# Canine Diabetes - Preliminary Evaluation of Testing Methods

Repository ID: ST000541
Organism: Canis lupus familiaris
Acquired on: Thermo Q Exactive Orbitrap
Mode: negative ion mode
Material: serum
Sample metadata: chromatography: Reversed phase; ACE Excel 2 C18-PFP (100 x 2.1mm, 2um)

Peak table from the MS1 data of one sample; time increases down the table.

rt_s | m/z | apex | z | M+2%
1022 | 80.025 | 2.6e5 | - | -
1022 | 173.072 | 2.6e5 | - | -
1022 | 175.062 | 2.3e5 | - | -
1022 | 195.042 | 2.0e5 | - | -
1022 | 88.006 | 1.9e5 | - | -
1022 | 150.055 | 1.9e5 | - | -
1022 | 148.063 | 1.9e5 | - | -
1022 | 173.059 | 1.8e5 | - | -
1022 | 200.058 | 1.8e5 | - | -
1022 | 140.047 | 1.6e5 | - | -
1022 | 177.042 | 1.5e5 | - | -
1022 | 175.051 | 1.5e5 | - | -
1022 | 173.035 | 1.5e5 | - | -
1022 | 126.031 | 1.4e5 | - | -
1022 | 213.089 | 1.3e5 | - | -
1022 | 190.073 | 1.3e5 | - | -
1022 | 198.067 | 1.3e5 | - | -
1022 | 187.074 | 1.3e5 | - | -
1022 | 151.062 | 1.2e5 | - | -
1022 | 113.036 | 1.2e5 | - | -
1022 | 202.073 | 1.2e5 | - | -
1022 | 196.051 | 1.1e5 | - | -
1022 | 152.046 | 1.1e5 | - | -
1022 | 201.053 | 1.0e5 | - | -
1022 | 224.069 | 9.9e4 | - | -
1022 | 236.069 | 9.1e4 | - | -
1022 | 227.069 | 8.6e4 | - | -
1022 | 133.016 | 7.0e5 | - | -
1022 | 150.031 | 6.4e5 | 1 | -
1022 | 109.028 | 5.6e5 | - | -
1022 | 183.043 | 4.3e5 | - | -
1022 | 135.044 | 3.6e5 | - | -
1022 | 186.042 | 2.7e5 | - | -
1022 | 123.044 | 2.4e5 | - | -
1022 | 82.041 | 2.2e5 | - | -
1022 | 185.071 | 2.2e5 | - | -
1022 | 162.055 | 2.1e5 | - | -
1022 | 171.043 | 2.1e5 | - | -
1022 | 121.016 | 2.1e5 | - | -
1022 | 184.051 | 1.9e5 | - | -
1022 | 164.034 | 1.8e5 | - | -
1022 | 179.057 | 1.8e5 | - | -
1022 | 136.015 | 1.7e5 | - | -
1022 | 84.022 | 1.6e5 | - | -
1022 | 151.026 | 1.5e5 | - | -
1022 | 162.043 | 1.5e5 | - | -
1022 | 163.026 | 1.4e5 | - | -
1022 | 174.054 | 1.2e5 | - | -
1022 | 148.028 | 1.1e5 | - | -
1022 | 187.063 | 1.1e5 | - | -
1022 | 137.023 | 8.4e4 | - | -
1022 | 160.039 | 3.2e5 | - | -
1022 | 125.036 | 2.8e5 | - | -
1022 | 209.058 | 2.6e5 | - | -
1022 | 98.012 | 1.5e5 | - | -
1022 | 144.032 | 6.3e5 | - | -
1022 | 91.006 | 9.3e4 | - | -
1022 | 222.054 | 8.0e4 | - | -
1022 | 98.024 | 7.8e4 | - | -
1022 | 173.065 | 7.6e4 | - | -
1022 | 97.004 | 6.5e5 | - | -
1022 | 96.033 | 3.9e5 | - | -
1022 | 146.023 | 3.5e5 | - | -
1022 | 157.040 | 3.2e5 | - | -
1022 | 146.060 | 2.1e5 | - | -
1022 | 111.039 | 2.0e5 | - | -
1022 | 164.046 | 1.5e5 | - | -
1022 | 187.050 | 1.2e5 | - | -
1022 | 189.042 | 9.9e4 | - | -
1023 | 111.020 | 3.9e5 | - | -
1023 | 183.055 | 3.9e5 | - | -
1023 | 121.024 | 2.7e5 | - | -
1023 | 93.033 | 2.2e5 | - | -
1023 | 198.078 | 2.0e5 | - | -
1023 | 223.074 | 1.3e5 | - | -
1023 | 210.066 | 1.2e5 | - | -
1023 | 171.067 | 3.5e5 | - | -
1023 | 132.032 | 6.5e5 | - | -
1023 | 169.040 | 5.3e5 | - | -
1023 | 156.045 | 3.8e5 | - | -
1023 | 93.020 | 2.9e5 | - | -
1023 | 184.027 | 1.2e5 | - | -
1023 | 148.015 | 1.2e5 | - | -
1023 | 221.058 | 1.1e5 | - | -
1023 | 185.035 | 8.3e4 | - | -
1023 | 209.047 | 7.7e4 | - | -
1023 | 166.016 | 6.8e5 | - | -
1023 | 158.036 | 6.7e5 | - | -
1023 | 154.041 | 6.6e5 | - | -
1023 | 144.056 | 6.6e5 | - | -
1023 | 131.013 | 6.6e5 | - | -
1023 | 181.052 | 6.1e5 | - | -
1023 | 180.032 | 5.7e5 | - | -
1023 | 129.021 | 4.9e5 | - | -
1023 | 143.049 | 4.7e5 | - | -
1023 | 179.036 | 4.4e5 | - | -
1023 | 194.047 | 3.9e5 | - | -
1023 | 140.013 | 3.8e5 | - | -
1023 | 166.041 | 3.6e5 | - | -
1023 | 156.057 | 3.6e5 | - | -
